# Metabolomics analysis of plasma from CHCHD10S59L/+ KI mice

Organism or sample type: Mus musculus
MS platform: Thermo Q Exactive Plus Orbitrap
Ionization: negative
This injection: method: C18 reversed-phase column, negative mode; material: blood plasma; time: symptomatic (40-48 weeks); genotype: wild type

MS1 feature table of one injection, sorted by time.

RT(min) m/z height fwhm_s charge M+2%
14.23 580.363 2.9e5 10 - -
14.23 393.214 2.4e5 3 - -
14.23 461.202 1.7e5 5 - -
14.23 571.290 8.1e5 24 - -
14.24 613.154 3.5e5 6 - -
14.24 681.142 2.0e5 3 1 -
14.24 501.384 1.9e5 2 - -
14.24 579.400 1.8e5 3 - -
14.25 469.402 3.0e5 3 1 -
14.25 331.123 2.8e5 11 - -
14.25 354.302 4.0e5 2 1 -
14.26 572.293 2.5e5 21 - -
14.27 832.609 2.6e5 11 - -
14.27 114.989 1.9e5 9 - -
14.27 802.562 2.2e5 8 - -
14.28 650.869 2.6e5 7 - -
14.28 294.954 2.4e5 9 - -
14.28 433.333 8.6e5 3 1 -
14.29 304.914 3.3e5 7 - -
14.29 501.321 2.5e5 2 1 -
14.29 752.474 2.2e5 5 - -
14.29 582.882 4.1e5 7 1 -
14.29 588.899 3.3e5 8 - -
14.30 491.324 5.1e5 3 1 -
14.30 362.941 2.6e5 9 - -
14.30 327.254 2.5e5 2 - -
14.30 372.902 2.0e5 6 - -
14.30 267.233 2.4e5 2 1 -
14.31 115.932 2.3e5 4 - -
14.31 698.426 5.0e5 5 1 10
14.31 508.877 1.8e5 7 - -
14.31 514.894 5.7e5 7 - -
14.31 226.966 4.5e5 11 - -
14.31 145.923 2.3e5 11 - -
14.31 396.892 1.9e5 10 - -
14.32 637.392 2.8e5 5 1 -
14.32 450.154 2.7e5 9 - -
14.32 440.889 2.4e5 7 - -
14.32 509.397 4.1e5 3 1 -
14.32 830.594 2.3e5 13 - -
